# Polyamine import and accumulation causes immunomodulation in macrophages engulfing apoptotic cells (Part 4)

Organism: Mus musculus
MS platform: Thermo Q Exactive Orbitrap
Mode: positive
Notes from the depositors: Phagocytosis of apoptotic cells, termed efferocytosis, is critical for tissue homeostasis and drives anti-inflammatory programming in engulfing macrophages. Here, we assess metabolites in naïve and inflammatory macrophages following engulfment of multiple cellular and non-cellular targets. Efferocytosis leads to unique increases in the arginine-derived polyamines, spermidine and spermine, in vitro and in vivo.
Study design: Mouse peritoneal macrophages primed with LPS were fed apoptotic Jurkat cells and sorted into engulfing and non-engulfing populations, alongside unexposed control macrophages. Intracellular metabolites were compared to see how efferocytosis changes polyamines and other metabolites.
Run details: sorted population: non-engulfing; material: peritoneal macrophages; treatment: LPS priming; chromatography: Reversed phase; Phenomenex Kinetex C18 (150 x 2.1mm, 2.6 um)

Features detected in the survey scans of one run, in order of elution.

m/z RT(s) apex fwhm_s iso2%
130.123 89 4.4e4 5 -
81.521 89 6.8e5 2 -
102.038 89 5.3e4 3 -
191.971 89 5.3e4 22 -
88.040 90 3.9e5 65 -
198.010 90 5.0e4 3 -
97.992 90 9.5e5 53 -
337.013 90 5.3e5 38 -
185.023 90 2.6e5 48 -
151.035 90 2.1e5 47 -
127.075 90 2.0e5 70 -
173.030 90 1.1e5 51 -
120.024 90 1.1e5 4 -
253.010 90 7.1e4 31 -
140.021 90 6.2e4 10 -
201.018 90 5.7e4 25 -
137.082 90 5.7e4 6 -
145.086 90 5.6e4 25 -
118.032 90 5.5e4 37 -
186.018 90 5.5e4 33 -
85.060 90 5.2e4 9 -
114.972 90 5.0e4 5 -
95.044 90 4.9e4 6 -
187.096 90 4.3e4 2 -
137.079 90 4.3e4 2 -
312.942 90 4.0e4 2 -
116.002 90 3.3e5 46 -
193.973 90 1.2e5 37 -
119.037 90 6.8e4 19 -
187.132 90 4.4e4 2 -
128.118 90 4.2e4 3 -
127.087 91 2.6e5 73 -
100.051 91 1.8e5 76 -
85.065 91 9.9e4 61 -
130.097 91 9.6e4 31 -
127.544 91 5.8e4 6 -
134.045 91 4.3e4 3 -
465.967 91 4.2e4 4 -
175.107 91 3.7e4 5 -
158.961 91 1.3e6 49 -
171.993 91 3.9e5 49 -
124.051 91 3.3e5 73 -
158.154 91 5.1e4 37 -
358.020 91 4.7e4 3 -
163.965 91 4.3e4 4 -
354.011 91 9.2e4 39 -
127.112 91 8.2e4 58 -
209.153 91 6.0e4 12 -
186.131 91 4.7e4 5 -
189.959 91 4.5e4 3 -
148.097 91 3.9e4 4 -
110.522 92 3.2e5 2 -
153.054 92 3.8e4 4 -
173.081 92 5.2e4 15 -
101.096 92 4.2e4 1 -
81.521 92 7.4e5 18 -
102.536 92 6.9e5 56 -
107.031 92 1.8e5 44 -
157.122 92 8.6e4 61 -
128.019 92 6.5e4 46 -
195.138 92 5.8e4 13 -
113.024 92 4.8e4 9 -
121.101 92 4.3e4 2 -
271.226 92 4.2e4 7 -
139.049 92 4.1e4 6 -
132.004 92 4.0e4 5 -
122.096 92 3.8e4 2 -
91.028 93 3.1e5 48 -
162.998 93 6.6e4 27 -
145.049 93 5.4e4 12 -
131.090 93 4.2e4 7 -
101.079 93 3.3e4 3 -
112.062 93 4.9e4 11 -
128.046 93 5.4e4 24 -
120.024 94 9.2e4 4 -
171.138 95 8.8e4 60 -
158.972 95 7.7e4 33 -
465.967 95 4.2e4 3 -
337.061 95 1.9e5 29 -
99.014 95 1.5e5 7 -
90.977 95 1.4e5 16 -
97.040 95 1.3e5 74 -
139.049 95 4.3e4 4 -
159.065 95 4.2e4 3 -
153.138 95 4.2e4 3 -
123.067 95 4.2e4 5 -
200.128 95 4.1e4 3 -
121.065 95 4.0e4 4 -
324.001 95 3.8e4 4 -
124.039 95 1.6e5 76 -
112.520 95 7.8e4 7 -
113.096 95 6.0e4 58 -
220.934 95 4.1e4 4 -
101.096 95 3.6e4 2 -
352.044 96 4.7e4 6 -
170.081 96 4.3e4 5 -
82.023 96 4.2e4 3 -
190.979 96 4.1e4 2 -
153.055 96 4.0e4 2 -
165.091 96 3.3e4 2 -
